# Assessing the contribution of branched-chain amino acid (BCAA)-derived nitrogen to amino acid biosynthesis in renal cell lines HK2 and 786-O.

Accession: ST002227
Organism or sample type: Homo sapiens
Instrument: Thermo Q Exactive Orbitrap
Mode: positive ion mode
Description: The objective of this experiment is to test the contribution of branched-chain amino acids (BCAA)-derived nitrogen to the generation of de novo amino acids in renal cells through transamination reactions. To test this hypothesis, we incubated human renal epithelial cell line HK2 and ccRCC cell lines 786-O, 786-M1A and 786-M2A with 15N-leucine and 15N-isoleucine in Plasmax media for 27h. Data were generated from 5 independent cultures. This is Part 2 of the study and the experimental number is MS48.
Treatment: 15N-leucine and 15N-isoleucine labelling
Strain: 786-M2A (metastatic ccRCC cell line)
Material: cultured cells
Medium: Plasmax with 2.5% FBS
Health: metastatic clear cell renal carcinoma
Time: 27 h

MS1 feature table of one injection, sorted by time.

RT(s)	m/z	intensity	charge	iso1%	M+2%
157	416.335	2.0e5	-	-	-
157	138.066	1.8e5	-	-	-
157	416.211	1.7e5	-	-	-
157	365.276	1.7e5	-	-	-
157	82.052	1.6e5	-	-	-
157	264.268	1.5e5	-	-	-
157	152.106	1.4e5	-	-	-
157	200.127	1.3e5	-	-	-
157	227.102	1.2e5	-	-	-
157	139.086	1.2e5	-	-	-
157	216.122	1.1e5	-	-	-
157	240.135	9.7e4	-	-	-
157	527.433	9.2e4	-	-	-
157	600.466	9.2e4	-	-	-
157	138.091	8.3e4	-	-	-
158	196.063	9.7e5	-	-	-
158	215.138	9.5e5	-	-	-
158	176.037	9.0e5	-	-	-
158	435.130	8.6e5	-	-	-
158	203.048	8.4e5	-	-	-
158	231.072	7.1e5	-	-	-
158	244.263	6.9e5	-	-	-
158	260.185	6.8e5	-	-	-
158	122.096	6.2e5	-	-	-
158	242.117	5.9e5	-	-	-
158	228.122	5.7e5	-	-	-
158	231.083	5.4e5	-	-	-
158	125.070	5.4e5	-	-	-
158	122.090	5.3e5	-	-	-
158	340.356	5.1e5	-	-	-
158	170.092	5.0e5	-	-	-
158	259.103	4.6e5	-	-	-
158	297.079	4.4e5	-	-	-
158	170.117	4.4e5	-	-	-
158	284.133	4.3e5	-	-	-
158	181.107	4.2e5	-	-	-
158	198.112	3.9e5	-	-	-
158	297.153	3.8e5	-	-	-
158	144.065	3.7e5	-	-	-
158	334.294	3.6e5	-	-	-
158	188.066	3.6e5	-	-	-
158	304.211	3.2e5	-	-	-
158	248.104	3.2e5	-	-	-
158	210.079	3.2e5	-	-	-
158	191.091	3.2e5	-	-	-
158	158.081	3.1e5	-	-	-
158	258.169	3.1e5	-	-	-
158	147.076	2.9e5	-	-	-
158	270.086	2.9e5	-	-	-
158	302.195	2.8e5	-	-	-
158	235.117	2.7e5	-	-	-
158	245.062	2.7e5	-	-	-
158	188.127	2.6e5	-	-	-
158	163.096	2.6e5	-	-	-
158	217.154	2.6e5	-	-	-
158	484.323	2.6e5	-	-	-
158	140.070	2.6e5	-	-	-
158	186.094	2.5e5	-	-	-
158	225.123	2.4e5	-	-	-
158	267.106	2.4e5	-	-	-
158	214.082	2.4e5	-	-	-
158	257.098	2.4e5	-	-	-
158	226.122	2.4e5	-	-	-
158	641.201	2.3e5	-	-	-
158	100.080	2.3e5	-	-	-
158	208.117	2.2e5	-	-	-
158	165.113	2.1e5	-	-	-
158	380.254	2.1e5	-	-	-
158	156.101	2.1e5	-	-	-
158	183.101	2.1e5	-	-	-
158	273.093	2.1e5	-	-	-
158	116.070	1.9e5	-	-	-
158	354.143	1.8e5	-	-	-
158	100.021	1.7e5	-	-	-
158	97.039	1.6e5	-	-	-
158	286.309	1.5e5	-	-	-
158	354.174	1.4e5	-	-	-
158	231.123	1.3e5	-	-	-
158	212.127	1.3e5	-	-	-
158	460.237	1.1e5	-	-	-
158	310.148	1.1e5	-	-	-
158	80.049	1.1e5	-	-	-
160	226.128	5.7e5	-	-	-
160	139.050	3.9e5	-	-	-
160	172.096	3.3e5	-	-	-
160	121.039	3.1e5	-	-	-
160	240.107	2.6e5	-	-	-
160	440.147	1.4e5	-	-	-
160	111.055	1.0e5	-	-	-
160	250.118	9.0e4	-	-	-
161	168.065	5.6e5	-	-	-
161	216.066	5.4e5	-	-	-
161	86.060	4.4e5	-	-	-
161	250.050	3.6e5	-	-	-
161	203.138	3.4e5	-	-	-
161	150.054	3.2e5	-	-	-
161	250.092	2.9e5	-	-	-
161	269.052	2.6e5	-	-	-
161	85.027	1.0e5	-	-	-
161	191.127	9.9e4	-	-	-
